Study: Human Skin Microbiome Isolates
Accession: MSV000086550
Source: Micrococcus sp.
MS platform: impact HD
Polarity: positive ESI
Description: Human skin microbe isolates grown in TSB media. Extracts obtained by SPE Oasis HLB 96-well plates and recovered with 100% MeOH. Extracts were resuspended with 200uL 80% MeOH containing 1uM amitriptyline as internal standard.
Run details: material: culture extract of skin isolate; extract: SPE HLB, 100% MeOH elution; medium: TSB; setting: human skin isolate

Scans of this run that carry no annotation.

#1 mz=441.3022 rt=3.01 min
70.032:21,86.066:13,98.031:4,116.044:8,126.030:4,136.051:1,155.132:1,183.130:100,184.133:12,195.095:2,199.162:3,211.127:60,212.130:7,227.159:1,229.139:71,230.142:8,231.153:4,324.218:6,326.197:19,327.200:3,342.229:2,439.286:3

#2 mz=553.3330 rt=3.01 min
70.032:7,86.066:4,110.044:2,120.054:2,126.029:4,129.077:2,141.078:2,155.095:4,167.097:2,183.093:3,183.130:3,195.095:4,200.121:23,201.124:3,228.118:6,229.139:79,230.142:11,263.125:2,325.177:3,326.198:100,327.200:22,328.204:3

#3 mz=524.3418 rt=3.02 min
70.031:19,86.066:8,116.044:22,120.054:14,136.051:15,155.058:11,169.113:100,170.116:8,183.129:12,185.145:19,197.110:65,198.112:9,211.127:9,213.143:21,215.122:12,217.117:16,233.113:12,245.113:10,261.109:14,263.126:14,310.203:15,312.181:13

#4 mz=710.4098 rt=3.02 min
70.032:32,86.066:40,127.061:32,129.077:32,155.060:59,169.113:62,171.056:64,183.130:43,187.088:40,189.068:36,197.110:35,199.090:34,215.122:100,227.088:38,229.139:46,244.116:45,254.136:41,272.147:42,280.153:41,326.160:28,496.273:30,710.409:50

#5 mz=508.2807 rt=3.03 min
70.032:13,120.055:9,129.078:5,136.052:42,137.055:5,147.090:6,155.059:12,183.130:15,217.117:23,226.139:6,229.139:100,230.142:18,233.113:11,244.151:29,245.114:9,249.145:14,252.120:8,261.110:10,337.214:24,338.217:5,365.210:15,426.747:5

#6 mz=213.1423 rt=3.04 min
70.031:8,72.012:11,72.048:33,84.049:12,86.066:16,98.032:4,98.069:4,100.047:8,113.007:9,114.015:4,114.064:22,138.105:5,140.119:100,141.122:6,154.052:5,168.118:20,185.051:3,185.146:14,195.074:4,196.080:4,211.127:5,213.143:11

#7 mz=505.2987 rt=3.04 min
70.032:16,86.065:6,120.055:5,129.077:4,136.051:45,137.055:4,147.090:3,155.059:11,183.130:14,217.117:9,226.139:3,229.139:100,230.142:15,233.113:3,240.156:3,244.151:11,245.114:3,249.145:14,250.148:3,252.120:4,337.214:10,365.211:5

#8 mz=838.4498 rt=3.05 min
70.032:15,120.055:15,155.059:25,171.056:32,183.130:22,189.069:17,197.110:15,229.139:23,230.098:42,244.114:24,245.113:18,284.111:17,284.149:14,337.215:67,365.211:73,366.213:16,397.204:15,474.216:30,594.324:100,595.327:31,609.336:30,838.449:81

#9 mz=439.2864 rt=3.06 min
70.032:28,71.035:2,86.066:16,98.031:4,116.044:18,126.029:4,155.132:2,183.095:2,183.130:100,184.133:13,185.142:2,211.127:69,212.130:8,213.140:2,229.139:58,230.142:8,231.152:1,324.218:7,326.198:15,327.200:3,342.229:1,439.286:3

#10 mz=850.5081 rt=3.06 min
116.044:5,129.077:8,169.113:8,197.111:21,312.181:15,327.156:6,398.234:7,408.218:10,425.270:8,426.230:23,427.233:4,440.246:9,511.322:15,523.284:7,539.317:50,540.320:15,622.356:7,636.373:5,707.450:8,735.444:36,736.445:14,850.508:100

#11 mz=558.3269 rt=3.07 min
70.032:5,72.048:1,98.031:2,120.055:1,126.030:5,166.065:2,167.097:3,171.129:7,195.095:5,199.126:4,213.106:1,229.139:1,263.126:88,264.129:17,265.131:2,327.200:1,360.183:100,361.187:28,362.189:3

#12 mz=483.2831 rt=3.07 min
70.032:14,86.066:8,120.055:3,129.077:3,155.059:3,169.112:4,183.130:21,195.095:4,199.089:3,211.127:20,215.122:100,216.125:13,230.098:5,294.169:5,308.186:15,312.181:5,316.176:6,391.228:7,409.238:9,421.276:3,426.265:5,440.245:3

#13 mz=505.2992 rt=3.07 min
70.032:60,86.065:36,120.055:60,127.061:23,129.077:25,136.051:89,141.078:25,155.060:47,166.065:18,171.055:25,183.130:47,199.089:22,211.091:85,215.121:24,217.117:33,227.086:23,228.118:19,229.139:100,243.119:28,244.150:36,245.114:19,337.216:25

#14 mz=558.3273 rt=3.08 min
70.032:8,72.048:2,98.031:2,120.055:1,126.030:5,136.052:1,166.065:2,167.097:3,171.129:8,195.094:5,199.126:4,213.107:1,217.117:1,263.126:100,264.129:19,265.131:2,360.184:93,361.187:26,362.189:3

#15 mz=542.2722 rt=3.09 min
70.032:23,84.050:11,120.055:12,129.077:15,136.052:16,166.066:10,169.113:34,181.078:8,197.111:15,200.122:11,208.080:8,209.076:6,215.122:22,217.117:12,226.139:16,245.114:9,263.126:100,264.129:20,326.162:12,341.174:10,405.175:12,519.258:8

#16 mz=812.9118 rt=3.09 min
120.055:6,129.078:7,166.065:14,169.113:9,197.110:7,209.075:6,229.139:7,244.115:13,263.126:100,264.129:16,326.161:11,341.171:11,374.162:6,392.175:7,405.176:9,588.303:9,649.301:7,681.843:11,682.343:9,781.414:6,809.355:8,812.911:92

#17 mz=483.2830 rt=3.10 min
70.032:13,86.065:7,120.055:4,126.029:4,129.077:4,136.052:3,169.112:5,183.130:23,195.094:4,211.127:18,215.122:100,216.126:13,230.097:5,294.168:4,308.187:17,312.182:5,316.174:5,365.208:3,391.227:7,409.239:9,426.263:3,440.247:4

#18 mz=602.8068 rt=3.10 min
70.032:41,104.024:27,116.044:90,120.054:42,129.077:38,136.051:96,155.060:27,159.091:39,169.112:40,171.055:28,183.130:59,187.088:32,197.110:27,211.127:52,217.117:67,226.138:68,227.087:82,244.114:28,245.113:50,263.125:100,300.181:55,376.162:29

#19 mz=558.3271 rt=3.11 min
70.032:9,72.048:2,98.031:2,120.054:1,126.030:6,166.065:2,167.097:2,171.129:9,183.130:1,195.095:5,197.110:1,199.126:4,206.100:2,213.107:1,217.116:1,229.139:2,263.126:100,264.129:20,265.131:2,360.184:96,361.187:27,362.190:3

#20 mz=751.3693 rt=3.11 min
70.032:11,136.052:18,166.065:27,169.113:24,197.110:29,209.075:17,233.113:33,261.110:52,262.113:8,263.126:87,264.129:14,326.162:61,327.165:10,342.173:11,360.184:31,374.163:10,392.174:13,461.236:20,489.232:100,490.234:30,588.303:11,751.369:88

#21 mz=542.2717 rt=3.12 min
70.032:26,84.049:11,86.066:10,120.054:14,129.077:16,136.051:16,166.065:10,169.113:35,183.130:12,195.094:9,197.111:21,200.121:28,201.106:9,211.128:10,215.122:52,217.117:11,226.139:14,263.125:100,264.128:17,326.162:12,341.172:11,405.173:11

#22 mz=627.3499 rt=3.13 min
70.032:18,120.055:15,127.061:14,155.059:63,183.130:33,211.128:17,213.106:14,217.117:36,229.139:95,230.142:14,240.156:15,245.113:28,252.121:17,268.153:15,286.164:41,337.214:47,365.210:38,383.222:100,384.223:24,484.288:31,512.284:25,627.351:61

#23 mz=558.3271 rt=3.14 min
70.032:9,72.048:2,98.031:2,120.055:2,126.029:5,166.066:2,167.097:3,171.128:7,195.094:5,197.110:1,199.126:4,206.100:8,213.106:2,217.117:1,229.139:4,263.126:100,264.129:19,265.131:2,305.175:1,360.184:91,361.187:25,362.189:3

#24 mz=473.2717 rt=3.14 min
70.032:19,71.035:1,86.066:3,120.055:11,129.078:1,132.078:2,183.130:8,184.134:1,211.128:2,217.117:39,218.120:7,229.139:100,230.142:16,231.142:2,245.113:11,246.119:2,263.125:3,279.158:3,360.182:2,376.215:6,377.219:1,473.272:4

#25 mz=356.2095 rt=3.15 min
69.036:4,70.032:10,84.013:40,84.050:4,86.066:100,110.043:4,120.055:7,129.041:48,129.077:4,130.042:5,132.077:23,141.079:3,153.079:9,169.114:7,180.056:4,181.078:3,197.110:97,198.111:12,212.131:3,217.115:3,229.143:4,240.131:11

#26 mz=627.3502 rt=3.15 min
70.032:23,120.054:22,155.059:82,183.130:49,211.127:25,217.117:53,229.139:96,240.156:26,245.114:35,252.120:27,268.152:23,286.164:38,302.139:17,337.214:71,365.210:52,383.221:100,384.225:24,480.277:21,484.288:45,512.285:40,624.033:18,627.350:85

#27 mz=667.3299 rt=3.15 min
70.032:53,116.044:62,120.055:43,129.077:37,155.060:32,169.113:37,183.130:39,197.110:37,211.127:56,217.117:61,226.102:46,226.139:46,227.087:85,229.138:55,233.080:40,244.115:46,245.113:60,263.126:100,302.159:39,326.162:36,326.198:68,343.189:35

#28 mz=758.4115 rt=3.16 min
70.032:5,171.092:3,199.090:11,217.117:19,218.121:3,227.087:30,228.090:3,229.102:7,245.113:13,247.115:5,268.153:10,302.160:4,326.162:4,344.173:100,345.176:18,387.232:4,415.228:4,471.220:3,491.247:7,588.302:30,589.305:11,758.411:7

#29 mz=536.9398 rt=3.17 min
70.032:20,84.050:16,120.055:12,129.077:24,136.051:12,166.065:10,169.113:23,181.078:7,181.114:5,197.110:13,209.075:6,211.127:7,217.117:12,226.139:20,240.119:11,245.114:10,258.131:6,263.125:100,264.128:19,326.161:12,371.167:8,389.178:16

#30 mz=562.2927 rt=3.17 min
70.032:11,120.055:17,129.077:6,166.065:10,169.113:6,181.078:5,197.110:5,209.075:6,217.117:8,226.139:14,245.114:6,263.125:100,264.128:20,303.165:3,326.161:9,360.183:3,373.216:9,389.211:6,489.232:4,518.272:4,536.285:17,537.287:7

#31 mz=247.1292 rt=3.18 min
72.048:6,85.008:3,91.024:5,100.047:3,103.026:16,105.042:5,113.007:20,117.043:6,118.041:4,119.046:3,120.055:100,121.058:6,129.046:3,130.040:3,142.054:2,154.050:6,156.068:7,157.080:4,174.108:54,175.112:4,202.105:5,219.132:2

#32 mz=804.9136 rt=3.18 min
70.032:8,129.077:11,166.065:12,169.113:9,197.111:8,209.075:7,215.121:9,226.139:8,229.138:7,240.120:8,245.100:16,263.126:100,264.129:15,326.161:8,389.178:15,392.175:7,437.199:12,489.233:16,550.284:7,633.311:7,673.845:7,804.913:61

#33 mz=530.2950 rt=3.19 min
70.032:9,120.055:7,127.061:32,128.064:3,155.059:45,156.063:4,183.130:4,217.117:4,229.139:100,230.142:15,231.145:1,245.113:2,256.131:2,274.142:3,284.127:7,285.130:1,302.139:5,303.142:1,371.200:2,376.216:4,399.197:2,530.295:2

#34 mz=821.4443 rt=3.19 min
155.059:14,169.113:56,197.110:12,215.122:91,216.126:11,272.148:39,310.201:9,338.126:44,339.129:7,367.226:12,385.237:31,409.202:52,410.205:12,437.198:100,438.202:24,522.289:7,550.286:40,551.289:12,581.365:24,582.367:8,607.309:30,608.311:11

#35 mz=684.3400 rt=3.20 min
70.032:6,120.055:5,166.065:11,169.113:4,181.077:10,197.110:3,209.075:6,217.116:3,226.139:9,245.081:9,255.100:3,263.126:100,264.129:17,326.162:4,328.156:7,374.161:4,389.212:3,392.160:13,439.213:3,553.271:3,588.303:3,684.340:11

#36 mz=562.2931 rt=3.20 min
70.032:15,120.055:21,129.077:7,136.051:4,166.065:11,169.113:7,181.077:7,197.111:6,209.075:6,217.117:10,226.139:17,244.114:4,245.114:8,263.126:100,264.129:20,326.162:11,326.197:4,373.216:9,389.211:6,489.232:4,536.287:15,537.286:6

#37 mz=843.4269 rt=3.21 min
70.032:1,115.060:1,120.054:2,155.059:1,169.112:2,171.055:1,215.122:1,226.103:2,229.139:3,244.116:3,263.126:6,264.130:1,341.173:5,373.201:1,434.198:1,504.277:1,544.280:1,603.348:6,604.351:2,744.359:6,745.358:2,843.426:100

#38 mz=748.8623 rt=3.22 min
70.032:5,166.065:10,167.062:6,185.073:6,196.042:22,209.075:5,213.070:7,217.117:13,226.139:12,245.114:5,259.061:11,263.126:100,264.129:18,277.073:23,326.162:5,374.162:4,392.174:4,588.303:5,633.340:5,714.384:11,715.388:5,748.863:4

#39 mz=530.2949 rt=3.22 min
70.032:12,86.066:3,120.055:10,127.061:35,129.077:3,136.051:4,155.059:49,156.062:5,181.029:7,183.130:8,217.116:7,229.139:100,230.142:18,244.151:3,245.112:3,263.127:2,274.142:3,284.126:8,285.132:2,302.138:5,337.214:3,376.216:4

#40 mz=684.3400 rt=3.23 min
70.032:9,120.054:7,136.052:4,166.065:13,169.113:6,181.077:10,183.130:4,209.075:8,211.127:4,217.117:4,226.139:9,229.138:7,244.114:5,245.081:8,263.125:100,264.129:17,326.162:6,328.156:6,374.159:4,389.211:4,392.157:11,684.340:10

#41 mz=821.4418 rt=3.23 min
70.032:24,120.054:19,155.059:23,169.113:55,183.130:20,197.109:21,215.122:67,229.138:23,244.115:26,263.125:99,338.125:29,341.175:19,351.194:43,352.198:19,360.184:100,361.187:20,379.191:22,385.236:19,409.201:38,437.198:70,550.285:21,607.309:22

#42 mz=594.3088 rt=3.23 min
70.032:28,115.060:39,150.036:55,169.112:19,181.077:47,183.129:23,209.075:50,226.102:100,229.138:19,249.112:26,263.125:62,278.137:43,296.149:37,323.161:34,326.197:25,395.222:21,406.202:28,434.199:57,436.249:32,531.255:22,544.278:67,545.280:21

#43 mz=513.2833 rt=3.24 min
70.032:9,72.048:4,120.055:12,126.030:4,148.037:5,171.128:31,195.094:7,199.126:9,209.074:5,217.117:11,227.087:7,245.099:100,246.103:14,342.172:25,343.175:6,358.204:8,427.265:12,455.260:30,456.265:9,472.288:13,473.292:5,486.268:6

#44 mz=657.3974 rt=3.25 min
70.032:3,72.047:1,126.030:2,167.097:1,169.113:3,171.129:8,195.094:3,197.110:5,199.126:15,200.129:2,263.126:49,264.129:8,280.189:1,296.185:2,298.200:2,324.182:1,360.183:100,361.186:24,362.189:3,395.258:2,459.255:4,460.260:1

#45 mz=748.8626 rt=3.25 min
70.031:8,120.054:9,166.065:10,183.131:7,185.072:6,196.042:17,213.069:7,217.117:12,226.139:13,229.139:8,244.114:9,245.112:6,259.061:10,263.125:100,264.128:20,277.072:20,341.173:6,351.191:10,478.261:6,633.342:6,714.382:10,746.384:11

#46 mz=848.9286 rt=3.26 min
120.054:3,147.053:3,226.102:4,244.114:19,245.115:5,263.125:19,264.128:3,341.173:100,342.176:18,343.179:3,434.200:3,474.206:6,488.247:5,530.779:3,531.278:3,673.339:3,684.349:14,685.351:5,825.918:7,826.421:6,826.914:4,827.414:3

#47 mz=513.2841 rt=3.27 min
70.032:13,72.048:6,120.055:16,126.030:4,148.038:4,171.129:31,195.094:7,199.126:11,209.075:5,217.117:14,227.086:6,245.099:100,246.103:14,342.172:27,343.175:6,358.205:8,427.266:14,455.261:31,456.264:9,472.289:14,473.291:6,486.268:7

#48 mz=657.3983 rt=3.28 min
70.032:5,86.065:2,120.055:3,126.030:3,136.050:2,166.065:2,169.113:5,171.128:7,183.130:3,195.093:3,197.110:6,199.126:15,211.127:3,229.138:4,263.126:47,264.129:8,298.200:2,360.183:100,361.186:21,362.190:3,395.260:2,459.255:3

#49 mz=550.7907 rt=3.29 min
70.032:17,120.054:9,136.051:25,155.060:12,183.130:34,211.127:24,213.070:14,217.117:15,229.139:24,230.097:100,231.101:11,235.129:19,245.114:12,252.121:12,263.125:20,326.198:13,337.213:40,342.230:12,365.211:22,399.196:10,439.286:46,440.291:11

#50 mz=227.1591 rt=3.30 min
69.036:7,72.012:6,86.066:75,87.070:5,98.067:14,112.085:4,113.008:7,114.016:3,114.064:28,126.065:5,154.043:4,154.137:100,155.044:3,155.141:7,170.084:5,181.056:3,182.064:63,182.134:15,183.070:7,199.162:10,225.122:24,227.160:10

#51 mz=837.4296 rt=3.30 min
115.059:8,198.106:7,209.075:9,226.103:34,244.114:30,263.126:14,323.162:12,341.173:100,342.176:21,406.202:14,434.198:38,435.202:9,436.251:15,488.247:10,531.254:15,542.261:14,616.347:11,644.340:19,645.342:8,661.340:7,689.332:25,690.337:10

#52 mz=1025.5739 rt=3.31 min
244.115:15,263.125:13,318.134:26,341.173:31,342.174:19,351.193:21,379.191:22,455.262:15,478.262:38,479.265:15,554.335:11,583.323:42,584.321:18,591.351:15,682.393:35,683.398:14,781.464:38,782.463:20,827.432:100,828.435:47,829.436:19,1025.573:88

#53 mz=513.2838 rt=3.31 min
70.032:64,86.066:22,110.043:21,116.043:26,120.055:47,129.077:24,171.129:30,183.129:54,199.090:22,211.126:25,217.115:27,227.088:36,229.139:82,245.101:100,263.125:33,266.100:40,283.117:22,318.134:83,342.173:44,351.195:66,379.191:23,455.260:40

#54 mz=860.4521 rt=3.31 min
120.054:18,189.067:20,226.103:17,229.139:17,244.114:42,263.126:74,264.129:17,341.173:100,342.176:22,346.140:17,360.184:38,361.185:41,363.169:18,474.207:30,559.286:19,644.374:24,672.372:55,673.377:20,684.350:24,827.412:17,858.912:25,860.449:48

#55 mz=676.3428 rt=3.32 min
70.032:9,104.024:7,120.054:9,166.065:11,169.113:4,181.077:6,197.110:3,201.087:6,209.075:6,213.106:8,217.116:9,226.139:13,229.084:6,245.114:7,263.126:100,264.129:17,326.162:6,376.162:15,377.165:4,389.213:5,588.302:3,676.342:12

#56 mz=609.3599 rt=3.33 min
70.032:9,136.051:5,183.057:4,183.130:30,184.133:3,187.089:4,211.127:4,217.117:3,229.139:8,231.154:4,238.104:5,244.151:2,266.100:50,267.103:9,351.194:100,352.198:24,353.199:3,379.190:30,380.194:8,450.267:9,478.262:8,479.263:2

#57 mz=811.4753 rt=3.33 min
155.059:5,169.113:5,197.111:6,226.139:5,254.136:12,263.126:20,264.129:3,308.186:4,325.214:13,351.194:3,353.210:20,354.213:4,360.184:100,361.187:22,407.259:3,424.286:13,425.290:3,452.282:20,453.285:5,459.256:4,549.339:3,811.474:8

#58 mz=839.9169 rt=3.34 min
209.075:12,226.103:32,244.115:28,263.126:58,264.129:10,323.162:13,341.173:100,342.176:22,406.202:15,434.199:40,436.250:15,488.248:10,531.254:16,542.262:15,616.345:14,644.341:23,689.333:27,690.338:11,817.921:20,818.423:21,818.925:13,839.916:32

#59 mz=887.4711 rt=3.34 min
155.060:4,183.130:7,211.127:6,233.113:6,245.114:3,252.120:5,261.110:9,337.215:29,338.218:6,365.211:43,366.214:9,408.186:5,480.279:52,481.281:13,505.242:3,562.264:4,627.351:9,628.354:4,744.411:5,772.406:12,773.408:6,887.472:100

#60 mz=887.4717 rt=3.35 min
120.055:4,155.059:6,183.130:7,211.127:7,233.114:7,245.114:4,252.121:7,261.110:9,337.214:34,338.218:6,365.211:47,366.214:9,408.186:4,480.278:52,481.281:14,512.285:4,562.264:4,627.351:10,744.412:6,772.405:13,773.410:6,887.471:100

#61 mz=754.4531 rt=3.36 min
70.032:2,126.030:1,169.113:9,195.094:2,197.110:23,198.113:3,263.126:26,264.129:4,294.171:2,296.186:35,297.188:7,360.184:100,361.187:23,362.189:3,367.263:6,393.243:4,395.258:12,396.263:3,459.256:4,492.315:5,493.317:1,754.451:13

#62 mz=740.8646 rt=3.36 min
70.032:6,166.065:9,167.061:4,185.072:4,209.074:4,217.117:19,226.139:13,233.080:7,245.114:7,259.061:4,263.126:100,264.129:17,266.100:5,326.162:5,351.194:15,379.191:8,392.175:4,478.262:8,610.821:5,611.323:4,714.384:14,715.388:5

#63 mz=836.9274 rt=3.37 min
115.060:11,198.105:7,209.075:9,226.103:30,244.115:24,245.116:5,263.126:11,323.161:11,341.173:100,342.176:20,406.202:13,434.199:34,435.201:8,436.251:12,488.246:9,531.254:13,542.263:10,616.345:9,644.341:18,645.345:7,689.335:19,690.337:7
